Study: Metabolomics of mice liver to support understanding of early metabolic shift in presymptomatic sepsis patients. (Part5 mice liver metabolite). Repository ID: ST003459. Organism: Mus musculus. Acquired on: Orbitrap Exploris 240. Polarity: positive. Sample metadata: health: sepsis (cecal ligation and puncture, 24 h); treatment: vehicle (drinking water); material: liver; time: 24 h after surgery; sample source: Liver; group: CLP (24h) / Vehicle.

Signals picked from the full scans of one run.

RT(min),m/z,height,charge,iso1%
1.90,246.156,2.5e5,-,-
1.90,88.076,2.4e5,-,-
1.90,159.013,1.2e5,-,-
1.92,274.187,5.5e5,1,12
1.92,134.081,1.6e5,-,-
1.92,185.128,1.1e5,-,-
1.93,84.044,7.4e5,1,6
1.93,145.050,3.7e5,1,7
1.93,176.103,1.8e5,-,-
1.93,369.250,7.6e4,-,-
1.94,189.073,1.5e5,-,-
1.95,73.969,2.4e5,-,-
1.95,76.039,1.2e5,-,-
1.95,173.092,7.5e4,-,-
1.96,212.113,8.9e5,1,8
1.96,217.068,7.4e5,1,9
1.96,132.958,2.9e5,-,-
1.96,180.087,1.9e5,-,-
1.96,146.118,1.3e5,1,10
1.96,333.213,1.3e5,-,-
1.98,85.028,1.5e5,-,-
1.98,163.060,1.1e5,-,-
1.98,195.086,8.0e4,-,-
1.98,104.963,7.9e4,-,-
1.98,260.172,7.4e4,-,-
1.99,150.969,1.8e5,-,-
2.00,205.100,2.6e5,-,-
2.01,130.086,8.2e5,1,6
2.01,212.103,2.6e5,-,-
2.01,84.081,8.0e4,-,-
2.01,259.092,7.8e4,-,-
2.04,484.828,8.2e4,1,14
2.05,186.112,9.4e4,-,-
2.05,128.071,7.7e4,-,-
2.06,189.087,8.8e5,1,9
2.06,172.060,5.5e5,1,7
2.06,130.050,3.8e5,1,5
2.06,418.157,3.7e5,1,18
2.06,162.076,3.2e5,-,-
2.06,144.066,2.4e5,1,9
2.06,211.069,1.7e5,-,-
2.06,171.076,1.0e5,-,-
2.09,232.165,1.7e5,-,-
2.10,190.964,2.1e5,1,5
2.10,308.899,1.3e5,1,10
2.11,233.113,1.8e5,-,-
2.11,361.219,7.8e4,-,-
2.15,101.060,7.7e5,1,5
2.15,73.969,2.9e5,-,-
2.15,176.984,8.3e4,-,-
2.15,148.097,8.1e4,-,-
2.15,161.131,7.3e4,-,-
2.16,246.145,2.4e5,1,9
2.16,119.959,1.3e5,-,-
2.17,189.123,1.7e5,-,-
2.20,219.134,2.3e5,1,11
2.22,159.969,8.2e4,-,-
2.24,141.959,1.7e5,-,-
2.29,158.118,4.4e5,1,8
2.29,186.112,9.8e4,-,-
2.32,102.055,9.4e4,-,-
2.33,133.032,9.1e5,1,5
2.33,104.053,6.2e5,1,4
2.33,249.983,1.1e5,-,-
2.37,132.102,1.1e5,-,-
2.41,274.187,1.7e5,1,10
2.43,73.969,2.9e5,-,-
2.43,462.825,1.3e5,-,-
2.45,85.028,2.2e5,-,-
2.46,145.049,2.8e5,1,6
2.46,119.959,1.2e5,-,-
2.46,141.066,1.0e5,-,-
2.47,308.091,2.2e5,1,14
2.48,161.092,1.5e5,-,-
2.49,113.035,9.3e4,-,-
2.52,276.101,1.6e5,-,-
2.59,218.113,9.7e4,-,-
2.59,201.087,8.0e4,-,-
2.59,200.103,7.9e4,-,-
2.62,229.975,1.2e5,-,-
2.66,86.096,1.4e5,-,-
2.69,118.086,8.8e5,-,-
2.72,260.197,1.3e5,1,14
2.81,124.039,7.2e4,-,-
2.82,146.092,2.2e5,-,-
2.84,187.058,8.2e5,1,6
2.84,133.050,6.7e5,1,5
2.84,150.076,5.2e5,1,6
2.84,115.039,2.0e5,-,-
2.84,85.028,1.5e5,-,-
2.84,73.028,1.1e5,-,-
2.84,182.102,8.1e4,-,-
2.86,248.124,7.0e4,-,-
2.88,118.086,8.3e5,-,-
2.93,118.086,8.7e5,-,-
2.93,135.969,4.6e5,-,-
2.96,89.964,8.1e5,-,-
2.96,282.883,1.3e5,-,-
2.99,118.086,8.1e5,-,-
3.04,247.129,1.9e5,1,12
3.08,189.123,3.0e5,1,7
3.16,212.113,3.8e5,1,7
3.16,163.060,2.6e5,-,-
3.16,263.889,2.6e5,1,7
3.16,176.972,2.3e5,-,-
3.17,217.068,1.5e5,1,8
3.18,162.076,1.2e5,-,-
3.27,136.953,8.0e4,-,-
3.28,191.103,7.9e4,-,-
3.32,139.050,2.9e5,1,6
3.32,112.051,2.9e5,1,5
3.33,244.093,1.7e5,-,-
3.36,251.106,8.7e4,-,-
3.37,286.122,2.2e5,1,13
3.37,484.828,1.2e5,-,-
3.42,118.086,8.5e5,-,-
3.45,264.873,3.2e5,-,-
3.56,107.070,1.8e5,-,-
3.61,130.050,7.7e4,-,-
3.61,190.071,7.2e4,-,-
3.62,79.956,1.2e5,-,-
3.64,281.899,9.3e4,-,-
3.65,90.948,8.4e4,-,-
3.67,136.062,2.7e5,1,7
3.76,246.145,1.6e5,1,10
3.77,137.970,8.1e4,-,-
3.82,232.027,1.0e5,-,-
3.82,69.070,7.1e4,-,-
3.84,116.107,2.8e5,1,7
3.89,218.139,6.5e5,1,10
3.89,72.937,7.3e4,-,-
3.96,257.247,1.5e5,1,19
3.99,141.158,2.7e5,-,-
4.00,134.961,8.9e4,-,-
4.00,114.066,7.2e4,-,-
4.01,73.969,2.8e5,-,-
4.02,242.089,3.8e5,1,7
4.02,189.123,9.8e4,-,-
4.04,95.153,6.8e5,1,6
4.06,140.152,1.6e5,-,-
4.06,260.172,1.3e5,-,-
4.06,94.147,9.1e4,-,-
4.10,150.055,2.5e5,1,9
4.10,252.897,7.0e4,-,-
4.11,168.065,2.5e5,1,9
4.11,162.956,2.2e5,-,-
4.11,484.828,9.7e4,-,-
4.13,163.940,8.9e4,-,-
4.13,252.144,8.7e4,-,-
4.17,345.224,8.5e4,-,-
4.18,232.027,3.8e5,1,7
4.18,119.959,1.3e5,-,-
4.22,367.143,1.5e5,-,-
4.22,90.971,1.1e5,-,-
4.24,119.959,1.3e5,-,-
4.25,132.958,3.1e5,-,-
4.25,73.969,2.8e5,-,-
4.25,219.134,1.8e5,-,-
4.25,254.139,1.1e5,-,-
4.27,335.006,5.3e5,-,-
4.27,140.056,9.8e4,-,-
4.28,295.066,6.3e5,1,18
4.28,138.043,5.1e5,1,9
4.28,90.055,3.1e5,-,-
4.28,175.002,2.7e5,1,13
4.28,236.971,1.5e5,-,-
4.28,132.065,1.2e5,-,-
4.29,337.004,2.4e5,1,14
4.30,288.203,2.2e5,1,10
4.30,232.129,1.1e5,-,-
4.30,225.126,1.0e5,-,-
4.30,336.010,9.3e4,-,-
4.31,215.994,1.8e5,-,-
4.31,217.992,7.7e4,-,-
4.34,181.026,1.2e5,-,-
4.36,89.964,4.8e5,-,-
4.36,118.966,1.6e5,-,-
4.36,74.060,1.3e5,-,-
4.36,484.828,7.6e4,-,-
4.37,167.091,6.3e5,1,7
4.37,152.107,4.8e5,1,10
4.37,189.073,4.5e5,-,-
4.37,146.118,4.1e5,-,-
4.37,148.977,1.7e5,-,-
4.37,139.050,9.8e4,-,-
4.38,228.098,1.9e5,-,-
4.38,262.129,1.6e5,-,-
4.38,202.071,1.5e5,-,-
4.38,250.080,9.8e4,-,-
4.38,184.060,9.4e4,-,-
4.38,75.044,9.3e4,-,-
4.38,83.060,8.8e4,-,-
4.38,200.128,8.1e4,-,-
4.38,246.145,7.3e4,-,-
4.40,219.134,4.3e5,1,11
4.40,403.230,1.7e5,-,-
4.41,165.055,9.0e5,1,9
4.41,136.076,4.1e5,-,-
4.41,123.044,1.2e5,-,-
4.41,282.006,1.1e5,-,-
4.41,147.044,9.0e4,-,-
4.42,338.182,3.5e5,-,-
4.43,288.203,8.1e5,-,-
4.44,207.080,8.2e4,-,-
4.46,221.096,4.2e5,-,-
4.46,345.225,2.0e5,-,-
4.46,104.963,1.4e5,-,-
4.46,104.053,1.0e5,-,-
4.46,202.119,7.3e4,-,-
4.47,258.108,5.6e5,-,-
4.47,126.066,4.0e5,-,-
4.47,310.176,1.4e5,-,-
4.47,269.161,1.4e5,-,-
4.47,126.055,7.8e4,-,-
4.48,204.087,4.4e5,-,-
4.48,236.113,3.0e5,-,-
4.48,186.076,1.7e5,-,-
4.48,304.139,1.4e5,-,-
4.49,74.060,2.6e5,-,-
4.49,260.197,1.2e5,-,-
4.50,667.078,5.8e5,1,38
4.50,279.101,2.6e5,-,-
4.50,130.050,2.1e5,-,-
4.50,666.071,1.4e5,-,-
4.50,68.129,1.2e5,-,-
4.50,361.003,1.0e5,2,33
4.50,292.685,8.8e4,-,-
4.52,84.044,1.9e5,-,-
4.52,87.044,1.1e5,-,-
4.52,204.979,1.0e5,-,-
4.53,371.113,6.6e5,-,-
4.53,282.120,4.9e5,-,-
4.53,377.197,4.8e5,-,-
4.53,186.112,8.8e4,-,-
4.54,102.128,7.4e4,-,-
4.55,175.023,4.9e5,-,-
4.55,276.101,4.2e5,1,8
4.55,523.299,3.6e5,1,32
4.55,247.129,3.3e5,-,-
4.55,381.159,3.1e5,-,-
4.55,74.060,2.2e5,-,-
4.55,154.025,1.7e5,-,-
4.55,187.108,1.5e5,-,-
4.56,252.965,2.1e5,-,-
4.56,317.218,2.1e5,-,-
4.56,352.890,1.0e5,-,-
4.56,110.035,9.4e4,-,-
4.56,370.901,8.0e4,-,-
4.57,397.219,6.0e5,1,18
4.59,260.160,4.5e5,-,-
4.59,229.118,9.7e4,-,-
4.60,175.108,3.7e5,-,-
4.60,344.147,2.9e5,-,-
4.60,104.071,2.2e5,-,-
4.60,310.140,2.1e5,-,-
4.60,84.044,2.0e5,-,-
4.60,262.140,1.2e5,-,-
4.61,233.150,4.3e5,-,-
4.61,283.033,3.8e5,-,-
4.61,345.002,3.7e5,1,14
4.61,133.050,2.8e5,-,-
4.61,88.076,2.4e5,-,-
4.61,444.926,1.9e5,-,-
4.61,154.123,1.2e5,-,-
4.61,292.175,8.6e4,-,-
4.61,118.123,7.8e4,-,-
4.61,85.028,7.4e4,-,-
4.61,97.028,7.0e4,-,-
4.62,221.095,2.4e5,-,-
4.62,90.055,1.7e5,-,-
4.62,403.092,8.3e4,-,-
4.64,288.144,1.2e5,-,-
4.64,136.062,1.0e5,-,-
4.64,215.102,7.5e4,-,-
4.65,247.129,3.1e5,-,-
4.65,338.182,2.7e5,-,-
4.65,86.060,1.4e5,-,-
4.65,259.104,1.1e5,-,-
4.65,214.119,9.2e4,-,-
4.67,338.075,7.9e5,-,-
4.67,196.181,3.0e5,-,-
4.67,112.051,3.0e5,-,-
4.67,210.112,1.7e5,1,14
4.68,383.138,1.7e5,-,-
4.69,327.682,4.1e5,-,-
4.70,359.204,1.7e5,-,-
4.70,303.166,1.1e5,-,-
4.71,114.066,9.1e4,-,-
4.72,202.004,2.5e5,-,-
4.72,96.044,1.7e5,-,-
4.72,260.197,1.5e5,-,-
4.72,79.042,1.3e5,-,-
4.72,222.980,1.1e5,-,-
4.72,145.037,9.4e4,-,-
4.72,368.910,8.3e4,-,-
4.73,145.050,5.1e5,-,-
4.73,215.139,2.2e5,-,-
4.73,250.144,1.9e5,1,14
4.73,74.060,1.9e5,-,-
4.73,252.123,1.7e5,1,14
4.73,159.013,1.2e5,-,-
4.73,85.028,8.0e4,-,-
4.75,294.181,2.0e5,-,-
4.75,135.044,8.4e4,-,-
4.76,233.150,7.7e5,-,-
4.76,234.133,8.3e4,-,-
4.76,172.170,8.1e4,-,-
4.77,123.092,1.0e5,-,-
4.78,300.084,4.2e5,-,-
4.78,211.033,3.8e5,-,-
4.78,158.154,1.7e5,-,-
4.78,202.107,1.6e5,-,-
4.78,443.801,1.6e5,-,-
4.78,377.196,1.3e5,-,-
4.78,159.065,1.3e5,-,-
4.78,139.050,8.8e4,-,-
4.79,303.145,2.3e5,1,17
4.79,166.072,1.5e5,-,-
4.79,233.113,7.9e4,-,-
4.80,97.028,1.9e5,-,-
4.80,112.051,1.9e5,-,-
4.80,217.068,8.5e4,-,-
4.82,126.066,2.1e5,-,-
4.82,72.044,1.3e5,-,-
4.82,229.155,1.1e5,-,-
4.82,177.076,9.9e4,-,-
4.83,288.203,8.3e5,1,12
4.83,245.161,3.9e5,-,-
4.83,236.128,3.4e5,1,15
4.83,408.711,2.2e5,2,41
4.83,144.066,1.8e5,-,-
4.83,89.071,7.4e4,-,-
4.84,156.138,2.0e5,-,-
4.85,238.093,2.3e5,-,-
4.85,215.103,7.9e4,-,-
4.88,252.159,9.2e5,1,15
4.88,89.964,3.4e5,-,-
4.88,205.118,1.5e5,-,-
4.88,212.206,1.1e5,2,32
4.89,132.958,8.0e5,-,-
4.90,217.057,6.5e5,-,-
4.90,174.051,5.2e5,-,-
4.90,254.038,4.1e5,-,-
4.90,287.039,2.6e5,-,-
4.91,217.118,1.1e5,-,-
4.91,359.240,9.9e4,-,-
4.91,186.039,8.2e4,-,-
4.92,251.064,6.0e5,-,-
4.92,164.057,4.7e5,-,-
4.92,261.144,4.2e5,-,-
4.92,165.041,3.4e5,-,-
4.92,113.035,3.0e5,-,-
4.92,81.033,8.9e4,-,-
4.94,175.048,5.8e5,-,-
4.94,168.066,3.0e5,-,-
4.94,238.144,2.8e5,-,-
4.94,117.055,1.5e5,-,-
4.94,166.050,1.2e5,-,-
4.95,253.118,1.8e5,-,-
4.95,262.165,1.4e5,-,-
4.95,178.123,1.2e5,-,-
4.95,356.745,1.0e5,-,-
4.97,74.060,2.5e5,-,-
4.97,231.134,8.2e4,-,-
4.97,176.092,7.7e4,-,-
4.98,131.070,6.1e5,-,-
4.98,445.241,3.3e5,3,67
4.98,69.070,1.3e5,-,-
5.00,478.108,3.4e5,1,18
5.00,239.103,2.1e5,-,-
5.00,385.129,1.9e5,-,-
5.01,139.050,4.0e5,-,-
5.01,86.096,3.3e5,-,-
5.01,88.076,2.6e5,-,-
5.01,147.047,2.1e5,-,-
5.01,246.206,1.2e5,-,-
5.02,288.203,6.7e5,1,10
5.02,320.170,5.4e5,1,12
5.02,268.104,2.5e5,-,-
5.03,253.505,3.4e5,3,29
5.03,257.113,9.5e4,-,-
5.04,261.145,6.4e5,-,-
5.04,444.229,3.0e5,2,56
5.04,97.076,2.6e5,-,-
5.04,359.240,8.7e4,-,-
5.05,138.043,5.3e5,-,-
5.05,599.090,5.2e5,1,25
5.05,369.013,4.2e5,1,12
5.05,313.126,3.3e5,-,-
5.05,119.959,1.6e5,-,-
5.05,89.060,1.5e5,-,-
5.05,240.144,1.1e5,-,-
5.05,457.154,1.1e5,-,-
5.05,199.128,1.0e5,-,-
5.05,400.031,7.0e4,-,-
5.06,310.176,5.9e5,1,17
5.06,129.055,1.6e5,-,-
5.06,375.235,9.9e4,-,-
5.06,159.028,9.6e4,-,-
5.07,442.769,1.7e5,-,-
